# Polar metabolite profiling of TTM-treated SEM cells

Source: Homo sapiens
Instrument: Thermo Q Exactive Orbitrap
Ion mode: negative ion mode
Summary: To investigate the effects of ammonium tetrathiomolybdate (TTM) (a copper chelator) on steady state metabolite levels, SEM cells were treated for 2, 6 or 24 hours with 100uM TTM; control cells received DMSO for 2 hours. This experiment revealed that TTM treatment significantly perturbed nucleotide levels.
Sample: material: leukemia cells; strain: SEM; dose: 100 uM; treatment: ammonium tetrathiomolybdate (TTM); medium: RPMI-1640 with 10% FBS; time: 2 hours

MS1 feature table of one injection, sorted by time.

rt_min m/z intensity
7.53 146.975 1.5e6
7.53 287.040 1.1e6
7.53 274.025 1.1e6
7.53 187.072 1.0e6
7.53 296.062 9.1e5
7.53 318.044 8.3e5
7.53 218.026 6.9e5
7.53 375.074 6.2e5
7.53 397.008 6.1e5
7.53 312.968 5.1e5
7.53 221.066 4.1e5
7.53 340.034 4.0e5
7.53 191.025 3.8e5
7.53 283.045 3.2e5
7.55 219.042 3.4e6
7.55 449.074 1.3e6
7.55 254.000 1.2e6
7.55 218.046 7.8e5
7.55 186.040 7.6e5
7.55 353.072 5.5e5
7.55 130.019 5.3e5
7.55 127.040 3.9e5
7.55 272.077 3.8e5
7.55 278.998 3.6e5
7.55 379.977 3.4e5
7.55 243.061 3.3e5
7.55 278.040 3.0e5
7.55 157.050 2.8e5
7.57 296.012 6.5e5
7.57 272.088 5.6e5
7.57 286.056 4.5e5
7.57 166.051 3.1e5
7.58 320.043 1.5e6
7.58 262.056 1.2e6
7.58 251.040 6.6e5
7.58 400.036 5.1e5
7.58 232.046 3.5e5
7.58 337.067 3.1e5
7.60 232.063 9.0e5
7.60 616.086 8.9e5
7.60 230.066 7.7e5
7.60 203.019 5.5e5
7.60 392.100 5.5e5
7.60 216.023 5.3e5
7.60 345.063 5.2e5
7.60 295.056 4.7e5
7.60 419.063 4.1e5
7.60 219.009 4.1e5
7.60 320.079 3.6e5
7.60 347.042 3.5e5
7.60 128.010 3.2e5
7.60 124.040 3.0e5
7.62 407.063 2.6e6
7.62 297.008 2.5e6
7.62 229.035 2.0e6
7.62 131.015 1.8e6
7.62 289.056 1.6e6
7.62 329.032 1.3e6
7.62 249.061 1.3e6
7.62 82.030 6.9e5
7.62 391.079 4.6e5
7.62 435.078 3.4e5
7.62 201.981 3.4e5
7.64 303.051 2.3e6
7.64 321.063 1.7e6
7.64 292.066 1.6e6
7.64 331.067 1.4e6
7.64 359.061 1.2e6
7.64 113.024 8.1e5
7.64 276.052 7.5e5
7.64 100.040 7.1e5
7.64 328.035 6.6e5
7.64 294.082 6.5e5
7.64 286.970 6.1e5
7.64 243.050 4.9e5
7.64 142.051 4.6e5
7.64 348.074 4.2e5
7.64 257.029 4.2e5
7.64 227.067 4.0e5
7.64 407.099 4.0e5
7.64 273.024 3.9e5
7.64 300.072 3.9e5
7.64 338.018 3.7e5
7.64 343.066 3.6e5
7.64 233.066 3.6e5
7.64 358.078 3.3e5
7.64 374.986 3.0e5
7.64 390.048 2.6e5
7.64 259.062 2.5e5
7.64 302.060 2.4e5
7.64 203.056 2.1e5
7.66 86.025 1.0e6
7.66 260.058 9.5e5
7.66 175.024 9.5e5
7.66 389.073 8.9e5
7.66 331.047 6.9e5
7.66 276.072 5.9e5
7.66 159.010 5.4e5
7.66 162.012 4.2e5
7.66 492.079 3.7e5
7.66 333.046 3.5e5
7.66 397.099 3.2e5
7.66 418.099 2.9e5
7.68 189.051 1.2e6
7.68 191.056 1.2e6
7.68 322.058 9.0e5
7.68 419.034 8.3e5
7.68 115.040 7.3e5
7.68 408.095 6.6e5
7.68 118.014 5.8e5
7.68 220.046 4.5e5
7.68 102.019 4.3e5
7.68 228.051 4.2e5
7.68 274.056 4.2e5
7.68 376.068 2.7e5
7.68 289.036 2.3e5
7.70 217.035 2.9e6
7.70 309.082 2.3e6
7.70 234.061 1.5e6
7.70 206.030 1.4e6
7.70 295.066 1.3e6
7.70 304.072 8.9e5
7.70 485.125 8.7e5
7.70 204.051 7.7e5
7.70 391.068 7.6e5
7.70 406.067 7.0e5
7.70 327.019 6.9e5
7.70 245.030 6.8e5
7.70 406.079 5.7e5
7.70 155.035 4.6e5
7.70 408.067 4.6e5
7.70 302.088 3.6e5
7.72 172.025 1.9e6
7.72 321.082 1.9e6
7.72 192.039 1.0e6
7.72 306.082 9.2e5
7.72 265.002 8.6e5
7.72 399.089 7.7e5
7.72 390.104 7.6e5
7.72 315.052 6.1e5
7.72 363.056 5.9e5
7.72 171.139 5.8e5
7.72 284.015 5.0e5
7.72 290.068 4.9e5
7.72 226.035 4.0e5
7.72 157.087 3.9e5
7.72 88.988 3.6e5
7.72 116.035 3.4e5
7.74 301.056 1.5e6
7.74 110.024 1.1e6
7.74 359.042 8.7e5
7.74 249.031 7.9e5
7.74 423.094 7.6e5
7.74 405.084 7.4e5
7.74 197.009 6.8e5
7.74 367.069 6.7e5
7.74 270.007 6.2e5
7.74 302.051 6.1e5
7.74 140.035 5.0e5
7.74 375.056 4.8e5
7.74 190.027 4.6e5
7.74 401.039 3.6e5
7.74 324.065 3.3e5
7.74 158.046 2.9e5
7.74 345.082 2.9e5
7.76 334.058 3.3e6
7.76 305.032 3.1e6
7.76 335.077 2.7e6
7.76 360.990 1.5e6
7.76 333.062 1.2e6
7.76 437.074 1.2e6
7.76 351.073 1.1e6
7.76 151.996 9.0e5
7.76 401.123 8.4e5
7.76 239.003 6.3e5
7.76 352.068 5.8e5
7.76 350.053 5.4e5
7.76 393.067 5.4e5
7.76 218.066 4.9e5
7.76 176.056 4.1e5
7.76 263.076 3.8e5
7.76 185.045 3.0e5
7.76 170.046 2.6e5
7.78 308.981 2.5e6
7.78 229.986 2.4e6
7.78 350.975 2.4e6
7.78 152.988 2.3e6
7.78 276.987 2.2e6
7.78 394.991 1.9e6
7.78 260.992 1.6e6
7.78 122.991 1.0e6
7.78 349.058 9.9e5
7.78 110.991 9.6e5
7.78 202.044 9.2e5
7.78 304.035 7.6e5
7.78 287.052 7.0e5
7.78 173.045 6.7e5
7.78 160.025 6.0e5
7.78 318.083 5.5e5
7.78 416.946 5.3e5
